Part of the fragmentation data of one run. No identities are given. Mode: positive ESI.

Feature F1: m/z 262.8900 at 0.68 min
(105.0469 12)
(127.1364 9)
(132.1357 27)
(165.0006 19)
(175.0327 8)
(189.1019 7)
(199.1661 7)
(201.0824 7)
(205.0974 19)
(219.1931 8)
(221.0685 23)
(235.1313 12)
(245.2054 100)
(246.0891 27)

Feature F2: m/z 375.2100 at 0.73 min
(277.0003 14)
(285.1542 12)
(292.8973 9)
(314.9921 33)
(316.0025 10)
(331.4047 10)
(332.8176 32)
(334.0870 15)
(339.1116 16)
(340.1541 15)
(347.3418 11)
(357.2032 100)
(358.1813 56)
(367.3291 9)

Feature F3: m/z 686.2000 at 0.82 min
(341.0383 8)
(342.0237 15)
(343.0035 21)
(355.1026 8)
(356.1328 11)
(357.2058 10)
(429.0913 39)
(430.1122 49)
(431.0909 100)
(513.3514 5)
(588.3114 5)
(626.2440 6)
(667.8356 18)
(668.6053 9)

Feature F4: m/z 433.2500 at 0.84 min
(208.9689 21)
(210.9695 19)
(318.9720 32)
(320.9619 90)
(322.9675 42)
(335.0724 25)
(343.0062 21)
(345.1841 16)
(373.0104 53)
(373.7750 29)
(388.2900 17)
(397.3133 40)
(415.1844 87)
(416.2215 100)

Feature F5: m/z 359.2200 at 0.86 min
(205.1226 7)
(245.1454 6)
(283.1195 6)
(285.3137 8)
(298.8945 51)
(299.7025 16)
(300.8986 9)
(315.2783 11)
(317.0377 17)
(317.9167 10)
(318.7493 7)
(324.1713 6)
(341.1611 100)
(342.1692 34)

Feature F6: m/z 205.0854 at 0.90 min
(95.1236 11)
(105.1243 27)
(109.1314 15)
(119.1179 12)
(135.1266 9)
(143.1245 11)
(145.0941 24)
(147.1609 23)
(163.1360 11)
(164.0473 61)
(169.0853 9)
(176.8751 18)
(187.1810 100)
(188.1312 8)

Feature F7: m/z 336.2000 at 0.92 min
(119.1568 19)
(143.1408 12)
(182.1184 13)
(220.7857 18)
(234.9226 13)
(273.2239 18)
(276.0961 28)
(277.0618 37)
(293.9377 19)
(294.9396 49)
(300.2119 22)
(301.1488 16)
(318.1025 100)
(319.0302 65)

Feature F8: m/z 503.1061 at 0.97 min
(221.1252 16)
(281.0837 100)
(341.1392 33)
(405.0871 11)
(412.8755 11)
(415.1424 37)
(440.7397 11)
(441.4970 17)
(443.0063 30)
(444.0772 12)
(457.9013 12)
(467.1472 18)
(485.1925 87)
(486.0604 14)

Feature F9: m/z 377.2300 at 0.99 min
(211.1796 6)
(218.9359 10)
(233.2455 9)
(251.1013 6)
(313.9568 12)
(316.9944 48)
(331.3242 7)
(333.1529 8)
(334.0508 9)
(334.9959 15)
(335.8752 13)
(342.2386 23)
(359.1587 100)
(360.1332 28)

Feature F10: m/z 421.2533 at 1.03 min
(155.0488 11)
(267.2172 14)
(339.1349 26)
(357.9235 14)
(361.0210 81)
(362.0497 36)
(363.1579 26)
(367.6833 18)
(376.3715 39)
(376.9721 21)
(379.1954 31)
(402.8073 100)
(403.6798 54)
(404.3080 60)

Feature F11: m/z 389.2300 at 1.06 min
(261.0977 9)
(270.3108 8)
(284.8564 7)
(291.0016 13)
(295.8934 10)
(298.3508 8)
(326.2769 9)
(329.0920 31)
(331.1288 14)
(346.8275 8)
(348.0443 8)
(354.4197 14)
(371.2834 100)
(372.2513 88)

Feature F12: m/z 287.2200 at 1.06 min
(92.9308 3)
(101.9501 3)
(124.9992 4)
(128.9538 4)
(160.9762 4)
(177.0670 100)
(224.9649 8)

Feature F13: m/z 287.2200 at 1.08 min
(101.1176 5)
(125.1043 5)
(177.0802 17)
(191.2220 7)
(214.9174 4)
(227.2683 38)
(228.2666 4)
(243.1752 4)
(243.9781 8)
(245.2672 12)
(246.0046 5)
(269.2350 100)
(270.1574 29)
(271.2825 7)

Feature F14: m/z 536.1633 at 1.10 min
(149.0444 46)
(167.0550 19)
(221.0835 9)
(223.0629 8)
(225.0425 4)
(239.0945 6)
(281.0502 56)
(299.0608 100)
(341.0166 8)
(344.9753 21)
(359.0274 15)
(415.0350 44)
(503.1059 3)

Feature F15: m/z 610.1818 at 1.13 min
(149.0444 14)
(167.0549 6)
(221.0837 26)
(239.0941 15)
(281.0503 12)
(285.0088 29)
(299.0607 22)
(344.9752 5)
(355.0689 100)
(400.9832 9)
(415.0349 11)
(418.9947 8)

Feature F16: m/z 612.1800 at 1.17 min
(149.0445 22)
(221.0837 24)
(223.0790 10)
(239.0945 16)
(281.0497 11)
(285.0088 26)
(287.0057 20)
(299.0604 18)
(301.0585 14)
(355.0687 60)
(356.0694 39)
(357.0664 100)
(417.0324 14)
(420.9890 10)

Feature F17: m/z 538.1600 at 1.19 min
(149.0444 91)
(151.0412 24)
(167.0550 34)
(223.0634 12)
(281.0502 41)
(282.0504 22)
(283.0479 50)
(299.0607 81)
(300.0604 37)
(301.0580 100)
(344.9745 17)
(346.9731 45)
(361.0247 22)
(417.0327 32)

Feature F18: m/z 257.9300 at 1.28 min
(137.1591 10)
(155.1870 7)
(167.2065 7)
(197.2433 14)
(199.1408 6)
(209.2487 6)
(211.1763 6)
(213.1478 8)
(215.1326 12)
(217.0177 62)
(223.1127 10)
(230.1033 6)
(240.2560 10)
(241.2056 100)

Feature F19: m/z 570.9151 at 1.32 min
(325.2330 14)
(361.1028 23)
(382.1823 16)
(445.9723 14)
(473.1066 50)
(483.4366 22)
(511.0625 66)
(527.1593 30)
(530.0416 50)
(542.2539 15)
(552.5222 27)
(553.3790 100)
(554.2159 53)
(561.9979 39)

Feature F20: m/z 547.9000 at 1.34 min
(260.9897 31)
(416.4280 38)
(419.0946 38)
(426.9014 21)
(461.3227 39)
(485.0522 19)
(487.7571 46)
(505.8303 26)
(512.0611 30)
(529.4955 40)
(530.1508 77)
(531.1353 100)
(532.0090 21)
(540.0635 78)

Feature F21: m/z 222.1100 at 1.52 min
(110.0872 8)
(164.1726 5)
(175.1867 4)
(176.2171 6)
(178.1318 100)
(179.1206 10)
(180.1492 18)
(180.9501 20)
(187.2349 4)
(194.0840 9)
(204.1097 67)
(205.1177 5)

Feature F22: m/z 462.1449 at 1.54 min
(377.4369 3)
(399.2017 11)
(402.0128 7)
(417.2473 3)
(427.3571 9)
(443.9503 12)
(445.1605 100)
(446.0010 5)

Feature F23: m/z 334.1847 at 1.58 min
(97.0681 18)
(113.1193 29)
(141.1229 16)
(167.0960 33)
(169.1283 36)
(171.1244 30)
(204.1534 31)
(257.2276 15)
(260.1059 13)
(274.9807 42)
(293.0219 19)
(299.2078 22)
(316.1888 68)
(317.2364 100)

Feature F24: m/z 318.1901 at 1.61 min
(123.1357 8)
(155.1650 9)
(157.0506 44)
(169.1298 10)
(177.1613 7)
(200.0938 9)
(243.1164 21)
(254.0887 10)
(258.9923 11)
(276.1236 13)
(277.0456 18)
(283.3037 14)
(300.2041 19)
(301.2308 100)

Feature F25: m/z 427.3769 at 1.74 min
(110.9857 6)
(129.0730 8)
(185.1411 4)
(269.2077 100)
(287.2935 21)
(297.2937 4)
(315.3372 6)
(366.9009 4)
(409.1072 20)
(410.1298 10)

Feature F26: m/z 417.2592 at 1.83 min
(318.9483 17)
(324.3766 12)
(326.3588 10)
(355.2536 10)
(356.8848 63)
(359.0900 11)
(373.1384 20)
(374.2965 14)
(374.9078 13)
(375.8439 16)
(376.9725 17)
(381.0581 9)
(398.9284 100)
(399.9645 71)

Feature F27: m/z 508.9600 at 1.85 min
(336.0462 10)
(360.0252 12)
(365.1990 9)
(395.3062 12)
(405.1786 19)
(411.1193 33)
(415.3537 11)
(421.1862 11)
(448.8127 27)
(465.0526 14)
(466.9957 9)
(479.1494 11)
(490.7373 100)
(492.2589 13)

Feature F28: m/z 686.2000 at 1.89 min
(341.0731 4)
(343.1281 10)
(355.1129 12)
(356.1075 7)
(357.1145 14)
(429.1947 45)
(430.1366 23)
(431.1419 100)
(432.0948 4)
(626.1498 6)
(653.3299 4)
(668.0127 7)
(668.9279 7)
(677.8577 4)

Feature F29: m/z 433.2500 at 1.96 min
(144.1534 10)
(198.1542 9)
(211.0259 8)
(320.9821 68)
(322.9799 41)
(339.2417 8)
(343.1081 12)
(372.9886 52)
(374.0082 11)
(389.2337 16)
(391.1154 9)
(397.1991 12)
(415.1295 100)
(416.2957 53)

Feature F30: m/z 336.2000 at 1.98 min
(165.0543 16)
(169.1415 8)
(201.2266 8)
(239.1455 20)
(251.1895 9)
(262.1767 15)
(277.0296 22)
(278.0752 12)
(294.7761 49)
(295.9077 12)
(301.3043 10)
(313.8777 9)
(318.1396 100)
(319.1251 51)

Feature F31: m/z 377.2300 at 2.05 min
(227.1590 14)
(275.3049 15)
(279.1511 19)
(317.0342 43)
(317.8499 13)
(320.9272 9)
(333.0270 18)
(335.0492 14)
(336.0354 17)
(336.9193 15)
(342.3095 11)
(359.1269 100)
(360.0683 68)
(360.8811 17)

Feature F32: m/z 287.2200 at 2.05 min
(128.9532 9)
(160.9751 4)
(177.0670 100)
(182.7887 3)
(184.1256 3)
(224.9652 7)

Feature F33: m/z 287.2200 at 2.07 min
(125.0010 14)
(177.1615 48)
(184.2245 21)
(211.1817 12)
(227.0605 29)
(229.1148 67)
(239.0962 14)
(243.1263 50)
(245.1141 11)
(245.9628 16)
(255.1534 12)
(259.2602 14)
(269.2012 100)
(270.1803 90)

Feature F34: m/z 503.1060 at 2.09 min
(221.1349 13)
(228.9441 6)
(281.0894 100)
(340.9019 10)
(415.1040 40)
(440.5389 14)
(442.9530 15)
(445.6916 7)
(458.4207 9)
(459.0854 9)
(467.1489 9)
(484.5363 18)
(485.2685 36)
(486.2701 23)

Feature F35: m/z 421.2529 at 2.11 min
(275.8810 13)
(295.1514 13)
(323.0251 26)
(333.1420 19)
(359.2162 12)
(361.0225 21)
(362.0073 17)
(363.0220 18)
(375.4207 12)
(378.9753 14)
(379.7898 19)
(391.4782 12)
(403.1908 100)
(403.9849 55)

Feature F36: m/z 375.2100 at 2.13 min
(261.0289 22)
(263.1446 21)
(271.1140 21)
(277.0455 46)
(287.0710 28)
(295.0193 21)
(315.0635 77)
(332.2442 27)
(332.9796 39)
(340.1966 21)
(357.0509 100)
(358.0579 67)
(365.3188 27)
(366.8822 31)

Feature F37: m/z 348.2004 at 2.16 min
(149.0902 32)
(179.1888 15)
(233.0945 23)
(247.2101 59)
(251.1693 14)
(277.1066 17)
(289.0648 23)
(289.8253 12)
(291.2602 36)
(305.2233 24)
(307.2924 16)
(313.3165 15)
(331.2126 100)
(332.2413 33)

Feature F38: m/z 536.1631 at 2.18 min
(149.0444 48)
(167.0549 18)
(221.0837 10)
(223.0629 11)
(225.0425 4)
(239.0940 7)
(281.0502 55)
(299.0607 100)
(341.0167 8)
(344.9753 23)
(359.0274 16)
(415.0352 41)

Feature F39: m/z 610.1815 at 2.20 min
(149.0444 16)
(167.0548 6)
(221.0839 25)
(239.0942 14)
(281.0504 10)
(285.0089 29)
(299.0607 19)
(344.9761 4)
(355.0690 100)
(400.9831 10)
(415.0354 9)
(418.9938 9)

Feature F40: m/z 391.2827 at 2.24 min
(113.0466 29)
(148.9507 92)
(166.9539 22)
(260.1297 3)
(261.1028 28)
(279.1161 100)
(331.0098 5)
(364.2544 3)
(373.1458 12)
(374.0109 6)

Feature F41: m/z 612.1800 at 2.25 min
(149.0445 19)
(221.0837 24)
(223.0808 13)
(239.0945 17)
(285.0088 27)
(287.0062 18)
(299.0604 16)
(301.0586 15)
(355.0690 62)
(356.0693 34)
(357.0664 100)
(402.9807 12)
(417.0356 10)
(420.9906 13)

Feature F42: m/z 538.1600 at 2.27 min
(149.0445 97)
(151.0412 28)
(167.0549 33)
(281.0501 44)
(282.0509 18)
(283.0474 46)
(299.0609 76)
(300.0617 40)
(301.0580 100)
(344.9765 14)
(345.9768 14)
(346.9730 43)
(361.0238 21)
(417.0328 34)

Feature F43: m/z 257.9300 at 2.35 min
(119.9461 6)
(173.1615 6)
(184.1765 7)
(197.0886 6)
(198.0318 15)
(199.1004 11)
(209.1277 4)
(215.0097 3)
(216.8589 65)
(217.7966 6)
(223.2753 4)
(224.2515 4)
(240.1545 32)
(241.2290 100)

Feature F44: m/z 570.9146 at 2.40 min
(397.2744 25)
(429.3100 16)
(472.8469 19)
(489.3988 15)
(498.9444 18)
(511.0312 66)
(512.4564 21)
(529.9621 26)
(535.4590 26)
(536.6351 30)
(542.4562 14)
(553.3244 100)
(554.4762 14)
(561.5329 39)

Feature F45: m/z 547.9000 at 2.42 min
(180.2250 10)
(267.2902 12)
(326.2633 10)
(442.7017 18)
(450.1529 25)
(468.0101 11)
(478.0186 10)
(488.4772 17)
(499.1776 15)
(502.8076 27)
(513.3189 19)
(529.8770 100)
(531.0571 62)
(539.3844 23)

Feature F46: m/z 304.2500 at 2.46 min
(73.1050 10)
(99.1340 8)
(113.0978 9)
(114.1320 8)
(164.9315 16)
(169.1443 20)
(243.9903 22)
(244.9430 7)
(247.0471 21)
(259.7872 57)
(269.2736 10)
(286.2641 22)
(287.1633 100)
(287.9999 25)

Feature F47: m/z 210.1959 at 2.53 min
(138.0764 100)
(193.1231 5)

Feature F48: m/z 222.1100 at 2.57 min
(110.1155 6)
(117.1119 5)
(163.0886 3)
(165.1521 10)
(166.1809 5)
(178.1862 100)
(179.8932 33)
(181.0532 10)
(190.0340 4)
(194.1024 5)
(199.2199 10)
(204.1046 46)
(205.0106 16)

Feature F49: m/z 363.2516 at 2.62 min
(99.0994 34)
(149.0307 17)
(207.1712 4)
(247.1552 100)
(255.0894 4)
(265.2240 16)
(265.9566 3)
(284.0639 3)
(317.2813 7)
(320.1909 3)
(327.3955 9)
(328.1371 5)
(345.0785 49)
(346.0763 19)

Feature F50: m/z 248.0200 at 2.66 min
(125.1474 7)
(146.0054 11)
(157.0790 6)
(159.1858 10)
(173.0593 8)
(173.8557 6)
(201.8569 8)
(205.1223 6)
(206.1856 12)
(207.2253 6)
(213.0851 8)
(218.1105 9)
(230.0237 76)
(231.1941 100)

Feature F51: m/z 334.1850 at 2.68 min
(97.0728 11)
(101.0992 14)
(111.1517 14)
(113.0458 11)
(115.0539 15)
(123.0969 10)
(167.0476 11)
(171.0172 17)
(174.1374 12)
(204.1817 12)
(293.0299 12)
(302.1776 10)
(316.1520 73)
(317.1159 100)

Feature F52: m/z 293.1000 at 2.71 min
(123.0798 3)
(132.0651 27)
(160.0600 100)

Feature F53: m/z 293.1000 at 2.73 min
(132.0804 7)
(153.1865 6)
(159.9752 98)
(164.1128 5)
(181.0549 10)
(207.0858 12)
(235.1266 15)
(237.0993 6)
(247.1251 8)
(251.9940 5)
(257.1459 16)
(275.1918 100)
(276.0520 7)
(276.8172 5)

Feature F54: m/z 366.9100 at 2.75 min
(90.0547 8)
(114.0368 4)
(116.0702 5)
(160.0422 100)
(176.0699 6)
(208.0960 10)
(217.0633 30)
(220.0418 12)
(232.0630 6)
(234.0577 6)
(317.0947 3)
(335.1048 34)

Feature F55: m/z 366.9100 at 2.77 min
(114.0284 4)
(160.0621 100)
(208.0727 19)
(232.0750 7)
(309.0815 13)
(335.1494 13)
(340.2497 5)
(348.2616 4)
(349.3125 14)

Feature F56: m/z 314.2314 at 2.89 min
(97.1113 6)
(136.0146 31)
(179.1337 5)
(226.1882 7)
(251.1490 7)
(268.3109 6)
(269.2303 20)
(272.1858 7)
(279.2594 6)
(286.3291 4)
(296.1823 100)
(297.2176 55)

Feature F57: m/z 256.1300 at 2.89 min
(156.1380 12)
(174.1485 100)
(256.1307 24)

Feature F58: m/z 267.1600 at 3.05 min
(123.1263 8)
(167.2069 4)
(169.1036 11)
(179.1913 4)
(183.1096 6)
(197.1529 4)
(207.2094 13)
(209.1141 9)
(211.2413 4)
(225.2462 6)
(231.1795 14)
(239.2531 8)
(249.1884 100)
(250.2242 8)

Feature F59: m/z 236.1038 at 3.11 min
(178.1179 3)
(193.1508 3)
(217.2377 7)
(218.1320 22)
(219.1162 100)

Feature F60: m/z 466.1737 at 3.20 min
(99.1018 5)
(123.0919 6)
(329.2906 4)
(385.3495 4)
(403.2668 10)
(406.3197 5)
(415.2141 6)
(421.3472 6)
(430.3921 5)
(431.2401 6)
(447.4840 4)
(448.3138 43)
(449.1771 100)
(457.5092 16)

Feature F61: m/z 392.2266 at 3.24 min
(97.0575 21)
(99.0059 25)
(113.0994 37)
(115.1292 17)
(123.0435 17)
(149.0434 17)
(157.0556 32)
(171.0831 14)
(280.1820 15)
(329.1989 17)
(347.1732 17)
(357.2003 44)
(374.2635 90)
(375.1764 100)

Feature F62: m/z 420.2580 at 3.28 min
(254.9502 72)
(256.0234 72)
(268.9875 71)
(270.0003 98)
(338.0191 94)
(339.0309 22)
(360.1595 30)
(361.1732 37)
(362.2570 26)
(376.2451 26)
(377.3373 24)
(402.3615 73)
(403.2136 100)
(420.2543 43)

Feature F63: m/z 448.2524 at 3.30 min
(284.0605 31)
(284.9901 100)
(318.2953 3)
(334.2533 3)
(366.0620 23)
(367.0963 19)
(388.3022 8)
(389.4148 6)
(390.2643 5)
(404.3364 5)
(405.2925 4)
(430.3051 17)
(431.3464 13)
(439.3668 6)

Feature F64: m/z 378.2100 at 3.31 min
(128.9532 4)
(214.0807 100)

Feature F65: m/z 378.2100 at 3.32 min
(214.0886 28)
(293.0475 7)
(295.1876 5)
(296.1037 100)
(296.9398 8)
(318.1562 8)
(360.2846 7)
(361.1354 6)

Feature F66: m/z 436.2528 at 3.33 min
(104.9921 97)
(105.9955 20)
(106.9962 18)
(107.9665 13)
(128.9529 9)
(160.0336 10)
(164.9201 9)
(186.9947 100)
(187.9982 42)
(188.9991 38)
(190.0025 23)
(190.0529 4)
(271.1639 8)
(272.0051 6)

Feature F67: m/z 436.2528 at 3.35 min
(268.9794 46)
(270.0046 40)
(271.0215 55)
(271.9708 100)
(352.0702 10)
(353.1545 10)
(354.0843 95)
(355.0881 24)
(376.1832 14)
(377.2565 8)
(392.1799 10)
(404.2858 7)
(418.4900 20)
(419.2545 8)

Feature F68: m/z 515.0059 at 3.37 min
(104.9921 39)
(186.9948 100)
(268.9976 51)

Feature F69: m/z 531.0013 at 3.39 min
(167.1003 8)
(251.2505 13)
(367.2027 8)
(385.1330 13)
(444.4482 8)
(448.9158 32)
(451.2372 10)
(457.4772 20)
(473.1118 50)
(487.2602 100)
(496.2361 11)
(499.3604 8)
(512.4720 12)
(513.4988 43)

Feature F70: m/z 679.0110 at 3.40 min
(385.1754 18)
(413.1633 25)
(433.2092 26)
(539.1641 25)
(559.1880 25)
(596.9424 33)
(612.7736 24)
(618.6206 20)
(643.7274 31)
(647.3641 33)
(648.8598 17)
(660.4764 21)
(661.6400 100)
(670.5255 28)

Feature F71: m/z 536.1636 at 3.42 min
(149.0445 49)
(167.0550 17)
(221.0838 11)
(223.0628 10)
(225.0426 4)
(239.0942 7)
(281.0502 55)
(299.0608 100)
(341.0164 7)
(344.9756 21)
(359.0271 17)
(415.0352 40)

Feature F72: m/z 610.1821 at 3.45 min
(149.0444 15)
(167.0550 6)
(221.0838 26)
(239.0944 16)
(281.0501 11)
(285.0088 27)
(299.0609 21)
(344.9759 6)
(355.0690 100)
(400.9839 9)
(415.0350 9)
(418.9934 8)

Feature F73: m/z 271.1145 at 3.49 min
(123.0413 14)
(128.9531 100)
(137.0578 9)
(140.1428 20)
(186.9113 11)
(197.0777 40)
(198.9073 5)
(271.1127 66)

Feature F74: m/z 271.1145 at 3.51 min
(129.1110 9)
(137.0633 15)
(137.8794 17)
(150.9306 9)
(155.1821 9)
(159.1729 8)
(179.1377 12)
(183.1458 8)
(197.1303 78)
(209.1668 9)
(225.1940 23)
(239.1472 13)
(253.2536 100)
(254.2709 12)

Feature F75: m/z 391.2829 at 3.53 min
(71.0871 13)
(113.0431 46)
(148.9511 93)
(167.0833 17)
(261.0365 26)
(279.1827 100)
(301.0633 4)
(373.0940 15)
(373.9012 4)
(375.0438 4)

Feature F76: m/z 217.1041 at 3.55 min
(83.1161 19)
(98.0431 62)
(113.1184 31)
(119.0532 8)
(138.1597 37)
(155.0635 38)
(156.1834 31)
(157.1712 9)
(172.1242 32)
(173.1210 38)
(185.1478 9)
(187.1335 12)
(199.2267 100)
(200.1103 26)

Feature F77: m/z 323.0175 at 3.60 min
(67.0850 4)
(164.9762 4)
(179.2265 13)
(195.2365 5)
(206.9512 7)
(211.0162 8)
(224.8707 16)
(241.0300 7)
(251.7372 4)
(257.0697 9)
(262.9589 12)
(278.1624 5)
(287.2639 11)
(304.9254 100)

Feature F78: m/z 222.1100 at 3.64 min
(126.0467 7)
(166.1223 9)
(178.0578 100)
(178.9855 8)
(180.9784 11)
(194.1940 16)
(205.1409 8)

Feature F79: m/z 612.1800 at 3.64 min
(149.0443 21)
(221.0836 31)
(223.0798 14)
(239.0940 11)
(281.0502 11)
(285.0083 28)
(287.0057 24)
(299.0610 19)
(301.0584 17)
(355.0688 69)
(356.0695 36)
(357.0664 100)
(402.9822 13)
(417.0331 13)

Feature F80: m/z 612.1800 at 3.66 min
(281.0853 7)
(283.0628 7)
(355.0905 59)
(356.0885 40)
(357.0752 100)
(371.1045 5)
(372.2258 4)
(579.2927 10)
(594.5171 7)
(595.2693 9)

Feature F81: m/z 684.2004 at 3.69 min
(149.0445 30)
(167.0555 9)
(221.0834 30)
(225.0420 34)
(239.0938 17)
(281.0488 13)
(285.0086 19)
(299.0601 18)
(341.0164 48)
(355.0683 67)
(359.0271 100)
(400.9844 8)
(418.9949 7)
(429.0871 37)

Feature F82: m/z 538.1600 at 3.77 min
(149.0445 78)
(151.0414 19)
(167.0547 35)
(221.0842 12)
(281.0503 54)
(282.0508 20)
(283.0471 48)
(299.0606 88)
(300.0612 34)
(301.0580 100)
(344.9753 13)
(346.9738 28)
(361.0247 22)
(417.0337 79)

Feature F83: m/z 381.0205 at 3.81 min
(219.1816 9)
(238.1122 7)
(246.2674 8)
(279.2872 6)
(283.0329 17)
(293.2841 11)
(295.1478 6)
(323.2844 13)
(335.2732 7)
(349.1602 11)
(363.1120 100)
(363.9747 24)
(372.0786 16)
(372.7745 13)

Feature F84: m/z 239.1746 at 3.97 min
(89.0389 30)
(123.1092 8)
(133.0295 100)
(133.8493 4)
(140.0988 6)
(151.1174 11)
(166.0937 9)
(177.1090 38)
(179.1083 4)
(193.1553 4)
(195.1194 12)
(203.2057 4)
(221.1494 57)
(222.1765 19)

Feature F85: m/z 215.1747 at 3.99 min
(74.0878 100)
(97.0988 62)
(99.1194 84)
(116.1551 14)
(123.1169 44)
(137.1829 11)
(138.1729 53)
(140.1750 22)
(156.1866 79)
(157.0556 14)
(182.2027 19)
(185.1791 33)
(197.2039 64)
(198.2332 33)

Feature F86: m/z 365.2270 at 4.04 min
(91.8862 63)
(106.9043 82)
(117.1455 69)
(154.2021 76)
(191.7954 71)
(203.0513 100)
(236.9882 80)
(324.1949 95)
(329.8480 69)
(332.2776 65)
(341.9261 78)
(350.0483 75)

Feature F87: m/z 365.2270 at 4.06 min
(172.0469 11)
(209.2127 9)
(221.0839 9)
(259.0928 8)
(265.2013 8)
(301.1644 8)
(302.1917 13)
(305.0900 30)
(307.2566 29)
(321.3011 23)
(329.1803 21)
(336.8306 8)
(347.1748 100)
(348.2078 12)

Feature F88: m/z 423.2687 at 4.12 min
(177.1011 8)
(239.2513 11)
(317.1965 8)
(345.2255 11)
(363.3675 20)
(365.3017 12)
(387.1829 9)
(388.4000 9)
(391.2533 11)
(395.1530 12)
(403.6561 10)
(405.2486 100)
(406.1463 17)
(414.8689 25)

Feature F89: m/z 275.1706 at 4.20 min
(215.1492 5)
(217.1470 4)
(240.2604 23)
(257.1847 38)
(258.1380 100)
(258.9073 9)

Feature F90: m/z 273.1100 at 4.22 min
(98.0124 2)
(109.9143 3)
(111.0519 2)
(123.1167 3)
(130.0483 2)
(140.1428 5)
(158.8332 2)
(220.1547 2)
(245.8272 2)
(273.1092 100)

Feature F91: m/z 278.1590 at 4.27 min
(59.0857 7)
(125.0409 10)
(129.0504 9)
(167.1393 6)
(181.1479 11)
(187.1107 11)
(192.2225 10)
(215.0502 100)
(225.0110 7)
(236.0001 13)
(237.0146 8)
(243.1646 46)
(260.1862 79)
(261.1314 44)

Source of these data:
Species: Homo sapiens
Instrument: LTQ Orbitrap Velos
Run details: method: lipidomics, positive mode, LTQ Orbitrap Velos, HSS T3 column; extract: MPLEx chloroform/methanol, organic phase; material: primary human airway epithelial cells; time: 48 h; treatment: mock infection
Study: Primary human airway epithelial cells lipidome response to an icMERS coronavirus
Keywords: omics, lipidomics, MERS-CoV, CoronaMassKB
